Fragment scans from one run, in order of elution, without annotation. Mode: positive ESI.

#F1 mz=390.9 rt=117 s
276.9 (999), 294.9 (709), 330.9 (595), 239.9 (587), 344.9 (587), 312.4 (572), 158.9 (541), 329.9 (534), 271.9 (519), 250.9 (511)

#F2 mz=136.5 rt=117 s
116.9 (999), 134.9 (925), 111.0 (326), 134.0 (307), 135.0 (287), 116.0 (247), 117.9 (228), 123.0 (183), 125.5 (178), 121.0 (153)

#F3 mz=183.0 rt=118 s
107.0 (999), 125.0 (819), 134.0 (803), 134.9 (466), 98.0 (385), 143.0 (379), 116.9 (353), 136.9 (344), 116.0 (308), 101.9 (296)

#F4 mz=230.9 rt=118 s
212.9 (999), 158.9 (659), 170.1 (622), 178.9 (572), 143.0 (528), 164.9 (514), 201.9 (514), 201.4 (500), 194.0 (485), 118.9 (463)

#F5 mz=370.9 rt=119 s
327.9 (999), 336.9 (935), 254.9 (834), 281.9 (806), 283.9 (715), 231.9 (687), 299.9 (687), 215.9 (641), 263.9 (641), 321.3 (641)

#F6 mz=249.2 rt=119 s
200.9 (999), 116.9 (881), 232.4 (588), 147.4 (562), 146.9 (554), 229.9 (554), 230.9 (554), 132.9 (546), 242.5 (537), 140.9 (520)

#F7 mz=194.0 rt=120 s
116.9 (999), 134.9 (891), 153.0 (635), 137.0 (604), 160.9 (565), 125.0 (534), 159.0 (511), 107.0 (480), 180.9 (465), 101.0 (457)

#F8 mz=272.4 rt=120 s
269.9 (999), 234.0 (629), 260.9 (584), 265.9 (540), 221.9 (518), 239.9 (518), 153.0 (511), 173.5 (511), 176.9 (511), 195.1 (503)

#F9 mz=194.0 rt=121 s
132.9 (999), 116.9 (774), 164.0 (717), 116.9 (628), 166.0 (580), 142.0 (556), 153.0 (540), 118.0 (508), 139.0 (483), 174.0 (483)

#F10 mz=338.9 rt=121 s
290.9 (999), 300.9 (847), 313.9 (830), 233.9 (787), 236.4 (694), 338.9 (660), 282.4 (643), 261.9 (635), 296.9 (635), 306.9 (618)

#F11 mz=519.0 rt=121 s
498.5 (999), 451.5 (808), 442.5 (779), 411.8 (566), 445.8 (529), 423.9 (521), 418.9 (507), 345.5 (485), 476.3 (478), 409.3 (470)

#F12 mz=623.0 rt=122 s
542.0 (999), 394.8 (984), 540.0 (970), 390.4 (940), 428.9 (896), 478.0 (837), 187.0 (822), 473.3 (822), 623.0 (822), 554.8 (808)

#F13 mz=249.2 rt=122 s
200.9 (999), 155.9 (912), 208.9 (833), 212.9 (817), 162.9 (753), 176.9 (738), 178.9 (650), 192.9 (650), 177.9 (619), 174.9 (595)

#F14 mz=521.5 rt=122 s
498.5 (999), 451.5 (839), 407.8 (784), 426.9 (624), 395.5 (583), 453.3 (583), 383.9 (576), 424.5 (569), 507.5 (513), 507.5 (500)

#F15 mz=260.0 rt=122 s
134.0 (999), 237.0 (767), 218.9 (624), 107.0 (617), 234.9 (507), 165.0 (385), 200.9 (375), 198.9 (371), 217.9 (325), 241.9 (307)

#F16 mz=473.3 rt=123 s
413.3 (999), 350.9 (973), 356.9 (959), 402.9 (946), 300.4 (920), 365.9 (907), 431.1 (907), 427.3 (880), 276.0 (855), 360.0 (841)

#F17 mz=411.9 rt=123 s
318.9 (999), 352.9 (977), 274.9 (814), 292.9 (792), 332.9 (725), 368.9 (710), 370.9 (696), 372.9 (651), 397.4 (637), 328.9 (548)

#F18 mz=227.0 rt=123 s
191.9 (999), 162.9 (684), 200.9 (684), 201.5 (645), 210.0 (630), 110.1 (569), 174.4 (546), 135.9 (515), 143.0 (507), 197.5 (507)

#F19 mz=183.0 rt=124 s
134.0 (999), 143.0 (550), 98.0 (479), 122.9 (393), 116.0 (374), 134.9 (268), 116.9 (225), 90.0 (219), 164.5 (219), 108.0 (208)

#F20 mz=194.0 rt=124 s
177.0 (999), 116.9 (763), 122.9 (484), 159.0 (465), 98.5 (445), 155.0 (445), 138.9 (433), 141.0 (426), 180.9 (426), 134.9 (407)

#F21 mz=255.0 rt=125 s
216.9 (999), 198.9 (399), 200.9 (368), 176.9 (347), 185.9 (337), 218.9 (337), 201.9 (323), 235.9 (323), 167.9 (302), 98.0 (278)

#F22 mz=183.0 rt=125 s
134.0 (999), 125.0 (890), 116.0 (780), 143.0 (686), 98.0 (561), 173.0 (547), 101.9 (522), 123.0 (467), 124.1 (437), 153.0 (403)

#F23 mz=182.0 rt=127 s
116.0 (999), 134.0 (821), 153.0 (621), 125.0 (589), 116.9 (572), 175.0 (567), 98.0 (540), 98.0 (535), 134.9 (524), 164.0 (470)

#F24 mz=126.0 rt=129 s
116.9 (999), 120.9 (760), 116.5 (637), 117.9 (539)

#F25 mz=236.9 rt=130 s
236.9 (999), 183.9 (898), 216.9 (660), 182.9 (440), 125.9 (429), 215.4 (401), 154.9 (395), 98.0 (384), 158.4 (384), 209.9 (384)

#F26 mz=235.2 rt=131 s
216.9 (999), 182.9 (871), 234.9 (572), 218.9 (539), 200.9 (500), 194.9 (422), 201.0 (416), 105.0 (383), 135.0 (383), 139.0 (377)

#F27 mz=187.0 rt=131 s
143.0 (999), 134.9 (685), 126.0 (560), 136.0 (517), 177.0 (507), 187.0 (478), 107.0 (367), 119.0 (367), 159.0 (333), 125.0 (328)

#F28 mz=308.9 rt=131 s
269.9 (999), 290.9 (563), 248.4 (528), 233.9 (514), 307.2 (514), 251.9 (506), 254.9 (492), 300.4 (478), 279.4 (471), 239.9 (464)

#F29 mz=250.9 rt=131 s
234.9 (999), 200.9 (638), 238.9 (486), 216.9 (371), 168.9 (327), 210.0 (314), 190.4 (307), 198.9 (287), 139.0 (250), 239.9 (246)

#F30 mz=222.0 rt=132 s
134.9 (999), 171.0 (813), 116.9 (619), 136.9 (573), 182.9 (565), 192.0 (534), 164.0 (519), 152.9 (511), 105.0 (488), 139.4 (488)

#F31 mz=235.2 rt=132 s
200.9 (999), 198.9 (514), 208.9 (442), 186.9 (406), 98.0 (350), 134.9 (314), 157.4 (302), 218.9 (295), 178.4 (271), 211.0 (267)

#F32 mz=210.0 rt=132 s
134.0 (999), 116.0 (899), 125.0 (785), 98.0 (646), 159.0 (528), 173.0 (446), 107.0 (442), 136.9 (432), 141.0 (418), 143.0 (403)

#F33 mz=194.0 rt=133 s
134.9 (999), 116.9 (770), 153.0 (770), 179.5 (572), 179.0 (526), 137.0 (519), 141.9 (503), 176.0 (503), 105.0 (480), 177.0 (480)

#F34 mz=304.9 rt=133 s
263.9 (999), 245.9 (903), 281.9 (692), 237.9 (570), 201.9 (429), 226.9 (429), 244.9 (429), 269.9 (416), 143.0 (410), 207.7 (410)

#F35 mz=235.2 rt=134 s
200.9 (999), 101.0 (587), 216.9 (571), 185.9 (555), 235.0 (467), 198.9 (461), 147.0 (428), 223.4 (423), 210.0 (412), 225.4 (362)

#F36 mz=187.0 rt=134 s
134.0 (999), 125.0 (936), 107.0 (928), 159.0 (928), 99.0 (793), 162.0 (690), 144.0 (626), 101.0 (595), 107.5 (595), 152.9 (579)

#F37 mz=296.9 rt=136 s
212.9 (999), 232.9 (913), 227.4 (617), 233.9 (617), 240.4 (609), 164.0 (601), 296.9 (578), 294.9 (562), 260.9 (515), 235.1 (500)

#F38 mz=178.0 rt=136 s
159.0 (999), 141.0 (688), 121.0 (456), 148.0 (316), 151.0 (289), 116.0 (285), 140.0 (285), 178.0 (285), 116.9 (280), 139.0 (272)

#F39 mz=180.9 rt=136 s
116.9 (999), 134.9 (799), 152.1 (718), 171.0 (690), 141.0 (663), 143.0 (636), 152.9 (599), 123.0 (536), 157.0 (518), 120.0 (500)

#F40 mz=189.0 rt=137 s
117.1 (999), 141.0 (866), 134.9 (725), 153.0 (707), 122.9 (628), 134.1 (575), 103.0 (548), 178.0 (548), 177.0 (530), 116.1 (521)

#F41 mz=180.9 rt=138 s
116.9 (999), 98.0 (828), 177.0 (658), 171.0 (645), 153.0 (480), 131.0 (430), 141.0 (430), 145.9 (386), 133.0 (379), 101.0 (373)

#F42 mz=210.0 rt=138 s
143.0 (999), 134.0 (869), 116.0 (852), 125.0 (695), 98.0 (650), 141.0 (520), 177.0 (510), 107.0 (500), 123.0 (400), 159.0 (393)

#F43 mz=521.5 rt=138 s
498.5 (999), 507.5 (809), 407.8 (470), 456.3 (402), 416.4 (386), 452.0 (386), 417.4 (380), 386.5 (370), 393.9 (365), 456.8 (360)

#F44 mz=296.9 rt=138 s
278.9 (999), 269.9 (584), 261.9 (559), 166.9 (495), 217.4 (415), 270.9 (395), 259.9 (390), 289.4 (375), 204.5 (365), 242.9 (360)

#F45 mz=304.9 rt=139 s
237.9 (999), 269.9 (832), 227.9 (751), 263.9 (726), 264.9 (689), 185.9 (577), 270.9 (571), 262.9 (540), 246.9 (534), 209.4 (478)

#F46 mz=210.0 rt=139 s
125.0 (999), 134.0 (984), 159.0 (561), 116.9 (465), 89.0 (417), 116.0 (356), 98.5 (350), 143.0 (335), 139.0 (323), 152.9 (275)

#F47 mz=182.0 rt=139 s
125.0 (999), 116.9 (838), 171.0 (787), 134.9 (728), 159.0 (711), 123.0 (660), 107.0 (643), 116.0 (643), 89.0 (618), 164.0 (610)

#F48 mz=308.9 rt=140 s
269.9 (999), 290.9 (373), 279.9 (340), 214.9 (333), 225.9 (326), 243.0 (304), 258.9 (282), 299.9 (278), 242.4 (274), 195.9 (263)

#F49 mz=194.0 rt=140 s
153.0 (999), 116.9 (793), 134.9 (771), 122.9 (500), 138.9 (470), 123.9 (441), 141.0 (441), 175.0 (441), 89.0 (426), 171.0 (426)

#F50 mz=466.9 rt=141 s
334.9 (999), 370.9 (881), 368.9 (726), 316.9 (695), 350.9 (513), 332.9 (475), 358.4 (401), 314.9 (395), 274.9 (385), 344.8 (379)

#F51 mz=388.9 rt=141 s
276.9 (999), 274.9 (934), 370.9 (870), 275.9 (860), 134.9 (823), 352.9 (805), 316.9 (786), 308.9 (749), 349.9 (712), 307.9 (694)

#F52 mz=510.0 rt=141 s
388.9 (999), 403.9 (608), 410.8 (447), 406.3 (440), 434.4 (440), 401.4 (397), 425.5 (397), 473.8 (397), 460.4 (385), 373.8 (372)

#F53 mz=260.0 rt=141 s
218.9 (999), 236.9 (945), 200.9 (619), 182.9 (608), 194.9 (592), 230.9 (581), 216.9 (472), 95.0 (440), 173.5 (434), 210.9 (429)

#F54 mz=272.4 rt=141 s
221.9 (999), 261.9 (842), 205.0 (677), 222.9 (652), 199.9 (644), 142.9 (603), 248.9 (586), 192.9 (545), 177.0 (537), 189.4 (537)

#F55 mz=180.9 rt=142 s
116.9 (999), 118.9 (701), 134.9 (648), 98.0 (437), 164.9 (437), 125.0 (430), 125.0 (410), 171.0 (390), 177.0 (384), 169.9 (377)

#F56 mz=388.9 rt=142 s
350.9 (999), 352.9 (908), 354.9 (842), 370.9 (702), 293.9 (652), 319.4 (644), 236.9 (619), 369.9 (619), 250.9 (603), 254.2 (595)

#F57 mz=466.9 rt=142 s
370.9 (999), 352.9 (513), 314.8 (449), 353.9 (449), 371.8 (399), 332.9 (371), 359.3 (358), 331.5 (344), 339.3 (344), 359.9 (344)

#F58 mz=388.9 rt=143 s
149.0 (999), 370.9 (939), 354.9 (738), 312.9 (708), 316.9 (663), 281.8 (641), 335.4 (634), 238.6 (581), 342.9 (574), 288.9 (559)

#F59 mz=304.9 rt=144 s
263.9 (999), 227.9 (698), 185.9 (557), 237.9 (516), 235.4 (370), 202.0 (347), 245.9 (324), 266.7 (315), 219.9 (297), 255.4 (297)

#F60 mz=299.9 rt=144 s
230.9 (999), 231.9 (674), 212.9 (604), 232.9 (535), 214.4 (425), 260.9 (405), 218.4 (400), 261.9 (400), 236.9 (370), 222.9 (365)

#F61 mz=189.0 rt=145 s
134.9 (999), 141.0 (659), 134.1 (462), 171.0 (462), 159.0 (435), 116.9 (415), 146.0 (401), 109.0 (394), 120.1 (387), 122.9 (387)

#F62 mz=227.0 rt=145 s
134.9 (999), 117.0 (982), 98.0 (835), 200.9 (770), 112.0 (663), 117.0 (606), 154.9 (606), 166.9 (598), 191.9 (598), 198.9 (598)

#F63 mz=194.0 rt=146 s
177.0 (999), 134.9 (912), 159.0 (739), 155.9 (712), 110.0 (573), 136.9 (547), 116.9 (530), 116.0 (513), 148.4 (469), 141.0 (460)

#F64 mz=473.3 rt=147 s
473.3 (999), 295.2 (767), 318.3 (767), 336.9 (757), 309.8 (737), 200.1 (726), 274.9 (726), 386.3 (717), 301.2 (706), 298.5 (686)

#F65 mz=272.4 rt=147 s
195.4 (999), 214.9 (739), 158.9 (552), 204.4 (525), 244.4 (500), 269.9 (493), 144.1 (467), 225.0 (448), 230.9 (448), 208.9 (441)

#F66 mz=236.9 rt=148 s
200.9 (999), 236.9 (553), 218.9 (461), 167.9 (370), 198.9 (304), 168.9 (289), 113.9 (263), 178.9 (263), 186.9 (263), 127.0 (256)

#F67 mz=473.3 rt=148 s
473.3 (999), 413.3 (375), 290.9 (256), 377.9 (252), 410.8 (249), 414.5 (245), 370.9 (238), 430.9 (238), 159.1 (227), 318.9 (223)

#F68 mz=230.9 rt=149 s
98.0 (999), 178.9 (456), 168.9 (444), 165.9 (427), 206.9 (403), 201.0 (397), 158.9 (380), 98.0 (374), 169.9 (374), 179.9 (374)

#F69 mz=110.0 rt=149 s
98.9 (999)

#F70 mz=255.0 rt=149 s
216.9 (999), 236.9 (936), 230.9 (801), 234.9 (671), 198.9 (603), 200.9 (589), 253.0 (531), 183.9 (512), 239.9 (473), 237.9 (463)

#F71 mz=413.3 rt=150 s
334.9 (999), 316.9 (748), 300.9 (591), 370.9 (591), 249.2 (523), 254.9 (523), 350.9 (523), 274.9 (482), 352.9 (476), 292.9 (469)

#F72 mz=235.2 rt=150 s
200.9 (999), 200.9 (864), 182.9 (857), 153.0 (783), 235.0 (668), 171.5 (554), 203.9 (493), 182.5 (479), 182.9 (472), 212.9 (459)

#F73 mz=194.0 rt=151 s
116.9 (999), 134.9 (442), 159.0 (311), 160.0 (294), 96.0 (289), 178.9 (280), 172.0 (272), 100.9 (263), 166.0 (254), 123.0 (245)

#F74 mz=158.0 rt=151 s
143.0 (999), 116.9 (752), 98.0 (705), 125.0 (705), 89.0 (566), 143.5 (479), 147.0 (474), 134.5 (463), 125.5 (427), 152.0 (366)

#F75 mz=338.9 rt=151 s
302.9 (999), 278.9 (860), 288.9 (786), 290.9 (778), 111.1 (737), 206.9 (696), 235.9 (663), 260.9 (631), 296.9 (631), 295.9 (622)

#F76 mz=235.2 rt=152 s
234.9 (999), 200.9 (884), 86.1 (501), 134.1 (460), 168.9 (444), 167.9 (403), 204.9 (395), 198.9 (390), 183.9 (374), 185.9 (362)

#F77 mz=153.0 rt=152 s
116.9 (999), 153.0 (664), 134.9 (591), 136.1 (330), 101.0 (300), 124.0 (290), 129.0 (236), 103.9 (221), 136.9 (177), 151.1 (177)

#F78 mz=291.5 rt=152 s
261.4 (999), 242.4 (942), 129.1 (894), 250.9 (854), 127.0 (846), 241.9 (717), 246.2 (685), 230.9 (612), 273.9 (548), 213.0 (539)

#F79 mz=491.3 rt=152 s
257.2 (999), 258.2 (429), 400.8 (175), 306.1 (165), 338.9 (165), 292.9 (156), 232.9 (150), 337.2 (150), 430.8 (141), 434.9 (141)

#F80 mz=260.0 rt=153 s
116.0 (999), 218.9 (967), 134.0 (935), 237.0 (782), 200.9 (589), 180.9 (529), 102.0 (497), 255.0 (483), 125.0 (460), 212.9 (460)

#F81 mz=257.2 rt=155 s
218.9 (999), 198.9 (932), 234.9 (885), 200.9 (849), 236.9 (797), 216.9 (673), 200.9 (626), 255.0 (533), 194.9 (450), 158.9 (445)

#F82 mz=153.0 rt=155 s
153.0 (999), 116.9 (755), 134.9 (687), 135.9 (603), 136.9 (411), 135.1 (349), 47.4 (297), 136.1 (224), 135.0 (156), 135.1 (99)

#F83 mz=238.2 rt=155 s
236.2 (999), 86.1 (148), 87.1 (139), 162.1 (120), 134.9 (103), 200.9 (96), 144.0 (92), 182.9 (65), 177.4 (64), 165.9 (63)

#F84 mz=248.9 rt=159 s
191.9 (999), 157.0 (432), 174.4 (432), 154.4 (425), 176.8 (412), 174.4 (406), 224.1 (406), 196.9 (393), 182.9 (387), 173.9 (380)

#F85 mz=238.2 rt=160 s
236.2 (999), 200.9 (104), 87.1 (95), 235.2 (62), 114.1 (61), 218.9 (59), 191.9 (54), 218.2 (54), 86.1 (52), 224.4 (51)

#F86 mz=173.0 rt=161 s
134.0 (999), 157.0 (894), 107.0 (639), 139.0 (593), 164.0 (561), 135.0 (392), 134.9 (351), 89.0 (342), 125.0 (329), 155.0 (306)

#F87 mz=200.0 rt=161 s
159.0 (999), 141.0 (687), 177.0 (455), 157.0 (398), 175.0 (376), 139.0 (301), 116.9 (239), 122.9 (228), 121.0 (193), 107.1 (172)

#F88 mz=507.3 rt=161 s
273.1 (999), 370.9 (872), 129.1 (734), 399.5 (392), 343.9 (381), 421.9 (364), 402.9 (353), 102.1 (348), 152.1 (348), 323.4 (348)

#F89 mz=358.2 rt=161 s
185.1 (999), 299.9 (626), 130.1 (621), 296.9 (519), 246.2 (508), 290.9 (423), 260.9 (418), 256.9 (406), 272.9 (395), 325.9 (395)

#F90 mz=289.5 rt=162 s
129.1 (999), 175.1 (654), 216.1 (481), 125.1 (397), 188.2 (364), 232.9 (336), 257.9 (336), 253.5 (327), 158.1 (318), 223.9 (313)

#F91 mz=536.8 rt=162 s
437.2 (999), 436.7 (866), 528.3 (624), 536.8 (591), 437.7 (585), 527.8 (546), 426.8 (430), 339.4 (409), 455.0 (392), 466.7 (386)

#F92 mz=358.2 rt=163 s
129.1 (999), 173.1 (927), 157.1 (755), 201.1 (744), 130.1 (554), 284.1 (439), 141.1 (431), 195.1 (428), 312.9 (428), 354.2 (399)

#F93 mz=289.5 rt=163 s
129.1 (999), 175.1 (475), 136.1 (419), 130.1 (295), 216.1 (265), 198.1 (239), 115.1 (221), 116.1 (205), 141.1 (200), 268.6 (195)

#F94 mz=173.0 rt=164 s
98.0 (999), 157.0 (894), 139.0 (766), 89.0 (533), 134.9 (480), 153.0 (480), 116.9 (452), 125.0 (447), 134.0 (442), 132.0 (414)

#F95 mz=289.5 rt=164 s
129.1 (999), 175.1 (843), 216.1 (599), 206.1 (517), 221.9 (497), 136.1 (487), 228.4 (395), 234.9 (375), 283.6 (375), 220.9 (366)

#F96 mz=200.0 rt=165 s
159.0 (999), 141.0 (834), 175.0 (672), 177.0 (358), 157.0 (349), 121.0 (336), 134.9 (268), 102.0 (257), 122.9 (224), 139.0 (222)

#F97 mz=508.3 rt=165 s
273.1 (999), 258.1 (450), 274.1 (401), 129.1 (397), 490.2 (348), 463.8 (328), 500.9 (319), 388.9 (311), 483.2 (295), 376.5 (274)

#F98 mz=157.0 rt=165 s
143.0 (999), 134.0 (635), 125.0 (255), 46.1 (199), 138.0 (194), 88.5 (186), 89.0 (186), 116.0 (184), 153.0 (178), 126.0 (176)

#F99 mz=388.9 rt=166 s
129.1 (999), 327.9 (836), 257.2 (744), 153.0 (673), 332.9 (602), 327.9 (581), 314.4 (559), 261.9 (539), 274.6 (531), 276.9 (531)

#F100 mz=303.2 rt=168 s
162.9 (999), 263.9 (967), 232.9 (873), 245.9 (852), 171.0 (820), 283.6 (810), 205.1 (799), 181.1 (778), 260.9 (778), 288.1 (778)

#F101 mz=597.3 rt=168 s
597.3 (999), 213.2 (332), 480.5 (313), 459.9 (271), 503.2 (260), 491.8 (253), 581.8 (245), 500.0 (241), 549.8 (241), 588.8 (226)

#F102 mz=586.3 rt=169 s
586.3 (999), 480.3 (383), 471.3 (189), 213.2 (182), 436.7 (182), 185.2 (148), 480.8 (141), 481.3 (125), 300.2 (118), 185.1 (101)

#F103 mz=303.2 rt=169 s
263.9 (999), 283.6 (955), 120.1 (911), 250.9 (834), 240.1 (779), 229.9 (768), 239.9 (746), 303.0 (746), 169.1 (736), 134.9 (702)

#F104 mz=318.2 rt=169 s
258.2 (999), 237.1 (720), 232.9 (706), 283.4 (606), 257.2 (599), 268.9 (564), 300.4 (542), 280.1 (528), 308.9 (528), 260.9 (521)

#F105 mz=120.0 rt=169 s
116.9 (999), 117.9 (783), 106.2 (372)

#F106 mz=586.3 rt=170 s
586.3 (999), 300.2 (682), 437.2 (470), 496.5 (470), 314.2 (426), 454.8 (415), 147.1 (371), 576.3 (366), 405.0 (355), 545.9 (355)

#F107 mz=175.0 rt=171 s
123.0 (999), 157.0 (899), 139.0 (666), 175.0 (652), 135.0 (479), 151.0 (410), 125.5 (379), 158.0 (329), 134.0 (315), 125.0 (301)

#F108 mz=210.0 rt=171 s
134.0 (999), 125.0 (620), 143.0 (612), 122.9 (512), 159.0 (487), 107.0 (431), 175.0 (400), 178.9 (396), 98.0 (383), 177.0 (383)

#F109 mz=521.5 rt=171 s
480.5 (999), 451.5 (949), 507.5 (621), 368.9 (578), 339.9 (535), 292.5 (528), 499.5 (521), 428.8 (514), 424.5 (507), 452.8 (507)

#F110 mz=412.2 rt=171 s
370.9 (999), 388.9 (786), 247.1 (675), 368.9 (614), 185.2 (609), 129.1 (507), 334.9 (507), 371.9 (441), 294.1 (426), 354.9 (426)

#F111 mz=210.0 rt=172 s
141.0 (999), 122.9 (925), 177.0 (851), 107.0 (760), 116.0 (552), 134.0 (534), 125.0 (513), 159.0 (482), 155.0 (356), 194.5 (339)

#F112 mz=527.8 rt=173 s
527.8 (999), 228.1 (948), 433.8 (871), 451.5 (862), 270.1 (811), 171.1 (700), 350.9 (623), 384.1 (606), 161.1 (589), 385.5 (589)

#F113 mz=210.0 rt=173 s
134.0 (999), 159.0 (739), 141.0 (702), 98.0 (658), 143.0 (607), 177.0 (530), 194.9 (493), 123.0 (476), 125.0 (462), 116.9 (358)

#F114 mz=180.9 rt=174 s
122.9 (999), 134.9 (486), 115.5 (398), 101.9 (356), 136.9 (350), 141.0 (350), 105.1 (345), 153.0 (340), 145.5 (335), 131.0 (330)

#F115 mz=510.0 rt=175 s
390.9 (999), 422.9 (815), 383.5 (780), 392.9 (683), 372.2 (605), 448.7 (552), 418.0 (543), 466.8 (543), 443.9 (535), 350.9 (517)

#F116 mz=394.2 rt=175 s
129.1 (999), 323.7 (428), 298.4 (418), 330.9 (395), 385.2 (395), 352.0 (362), 335.9 (349), 391.7 (349), 339.2 (344), 377.9 (344)

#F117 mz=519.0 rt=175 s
436.8 (999), 451.5 (999), 231.1 (850), 396.0 (850), 395.5 (833), 480.5 (754), 500.3 (683), 452.0 (666), 517.3 (657), 406.8 (648)

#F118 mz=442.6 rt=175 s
400.2 (999), 285.1 (948), 369.2 (879), 147.1 (791), 363.7 (671), 110.1 (647), 129.1 (601), 246.2 (592), 257.1 (527), 130.1 (472)

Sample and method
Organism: Homo sapiens
Instrument: maXis
Preparation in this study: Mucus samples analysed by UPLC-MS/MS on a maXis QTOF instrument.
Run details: material: sinus mucus
Dataset: CF sinusitis samples
Tags: cystic fibrosis, sinusitis, sputum
